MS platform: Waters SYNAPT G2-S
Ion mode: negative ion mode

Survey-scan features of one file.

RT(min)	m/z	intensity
1.30	139.0067	1.9e5
1.30	399.9437	1.8e5
1.30	882.5375	9.9e4
1.30	254.8555	9.6e4
1.30	354.9971	8.9e4
1.30	309.9963	8.7e4
1.30	268.9936	8.7e4
1.30	494.7599	8.0e4
1.30	396.0358	8.0e4
1.30	530.0911	7.4e4
1.30	1054.4161	7.1e4
1.30	198.9028	6.2e4
1.30	544.8391	5.7e4
1.30	940.4756	5.7e4
1.30	1000.4830	5.6e4
1.30	614.7126	5.4e4
1.30	926.5014	4.9e4
1.30	208.0285	4.8e4
1.30	441.0706	4.8e4
1.30	576.7580	4.4e4
1.30	625.6731	4.1e4
1.30	1032.4324	4.0e4
1.30	714.6713	3.7e4
1.30	680.6028	3.7e4
1.33	125.0241	5.1e5
1.33	450.7959	4.5e5
1.33	250.0377	4.5e5
1.33	434.8273	3.0e5
1.33	336.8580	2.9e5
1.33	186.0768	2.7e5
1.33	570.7458	2.0e5
1.33	208.9752	1.9e5
1.33	592.7273	1.8e5
1.33	248.0236	1.8e5
1.33	728.6463	1.8e5
1.33	474.7755	1.7e5
1.33	220.9764	1.4e5
1.33	306.0434	1.3e5
1.33	354.8269	1.3e5
1.33	259.0918	1.1e5
1.33	145.0508	1.0e5
1.33	196.9731	9.9e4
1.33	298.9319	9.8e4
1.33	296.8665	9.8e4
1.33	285.0268	9.4e4
1.33	226.9831	8.9e4
1.33	215.1031	8.7e4
1.33	238.8821	8.4e4
1.33	234.0064	8.2e4
1.33	594.7218	8.1e4
1.33	1040.4380	7.8e4
1.33	866.5632	7.6e4
1.33	270.9754	7.3e4
1.33	143.0350	7.2e4
1.33	406.0577	7.2e4
1.33	376.0338	7.0e4
1.33	338.0516	6.9e4
1.33	848.5962	6.5e4
1.33	712.6742	6.4e4
1.33	436.0180	5.8e4
1.33	449.0228	5.8e4
1.33	748.6157	5.6e4
1.33	612.6940	4.9e4
1.33	556.7852	4.8e4
1.33	850.5824	4.8e4
1.33	984.5161	4.7e4
1.33	136.9402	4.5e4
1.33	473.7766	4.4e4
1.33	745.6200	4.3e4
1.33	358.8361	4.1e4
1.33	458.7993	4.0e4
1.33	420.8754	3.4e4
1.36	190.0168	5.1e5
1.36	237.0906	4.1e5
1.36	188.0024	2.5e5
1.36	170.0454	1.6e5
1.36	301.1024	1.6e5
1.36	387.0899	1.3e5
1.36	706.6689	1.1e5
1.36	554.7888	1.1e5
1.36	690.7038	1.0e5
1.36	436.8215	1.0e5
1.36	418.8780	1.0e5
1.36	323.9792	7.7e4
1.36	674.7402	6.7e4
1.36	331.9582	6.6e4
1.36	810.6564	6.0e4
1.36	404.0368	5.8e4
1.36	410.9309	5.7e4
1.36	692.6975	5.5e4
1.36	538.8239	5.3e4
1.36	267.0158	5.1e4
1.36	318.8537	4.3e4
1.40	373.1122	4.3e5
1.40	193.0317	2.9e5
1.40	439.0753	1.9e5
1.40	230.1124	1.0e5
1.40	180.9812	9.8e4
1.40	485.0615	9.0e4
1.40	453.0508	8.8e4
